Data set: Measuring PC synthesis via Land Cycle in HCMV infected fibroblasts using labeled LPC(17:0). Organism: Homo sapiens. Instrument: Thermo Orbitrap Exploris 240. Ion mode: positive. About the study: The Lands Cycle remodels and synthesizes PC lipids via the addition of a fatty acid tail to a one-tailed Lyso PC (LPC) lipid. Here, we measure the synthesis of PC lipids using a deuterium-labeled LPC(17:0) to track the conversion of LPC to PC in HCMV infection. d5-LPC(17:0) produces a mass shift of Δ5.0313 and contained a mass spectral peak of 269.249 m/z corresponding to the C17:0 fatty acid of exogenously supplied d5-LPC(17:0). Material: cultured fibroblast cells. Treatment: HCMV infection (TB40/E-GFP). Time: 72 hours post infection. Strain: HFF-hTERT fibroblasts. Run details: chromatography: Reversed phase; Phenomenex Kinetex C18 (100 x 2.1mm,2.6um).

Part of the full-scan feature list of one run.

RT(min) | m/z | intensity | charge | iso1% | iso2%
9.02 | 606.6189 | 2.0e5 | 1 | 47 | -
9.02 | 748.6822 | 2.0e5 | - | - | -
9.02 | 815.6465 | 1.9e5 | - | - | -
9.02 | 682.6708 | 1.5e5 | - | - | -
9.02 | 879.6672 | 1.3e5 | - | - | -
9.03 | 664.5882 | 5.8e5 | 1 | 41 | -
9.03 | 669.5436 | 2.4e5 | - | - | -
9.03 | 865.7317 | 2.4e5 | - | - | -
9.03 | 339.2893 | 2.3e5 | - | - | -
9.03 | 563.5399 | 1.8e5 | - | - | -
9.03 | 878.6632 | 1.1e5 | - | - | -
9.03 | 619.5488 | 1.1e5 | - | - | -
9.04 | 645.5429 | 7.7e5 | 1 | 38 | -
9.04 | 724.6815 | 5.1e5 | 1 | 53 | -
9.04 | 1298.1078 | 1.1e5 | - | - | -
9.05 | 605.5503 | 5.5e5 | 1 | 49 | -
9.06 | 674.6470 | 2.4e5 | - | - | -
9.06 | 656.6342 | 2.2e5 | - | - | -
9.06 | 661.5381 | 1.9e5 | - | - | -
9.06 | 675.6492 | 1.8e5 | - | - | -
9.06 | 873.7048 | 1.3e5 | - | - | -
9.06 | 729.6427 | 1.3e5 | - | - | -
9.06 | 918.7752 | 1.2e5 | - | - | -
9.06 | 489.4153 | 1.1e5 | - | - | -
9.06 | 507.4411 | 9.8e4 | - | - | -
9.07 | 786.6362 | 2.7e5 | 1 | 79 | -
9.07 | 892.6769 | 2.5e5 | 1 | 64 | -
9.07 | 946.7703 | 1.7e5 | 1 | 75 | -
9.07 | 857.7068 | 1.6e5 | - | - | -
9.07 | 805.5121 | 1.2e5 | - | - | -
9.07 | 834.6507 | 1.2e5 | - | - | -
9.07 | 808.6189 | 1.1e5 | - | - | -
9.08 | 691.5271 | 6.8e5 | 1 | 51 | -
9.08 | 632.6344 | 5.4e5 | 1 | 54 | -
9.08 | 772.2733 | 5.4e5 | 1 | 64 | 51
9.08 | 912.7870 | 5.3e5 | - | - | -
9.08 | 815.6486 | 2.2e5 | - | - | -
9.08 | 852.6840 | 2.2e5 | - | - | -
9.08 | 801.7023 | 2.2e5 | - | - | -
9.08 | 902.7806 | 2.2e5 | - | - | -
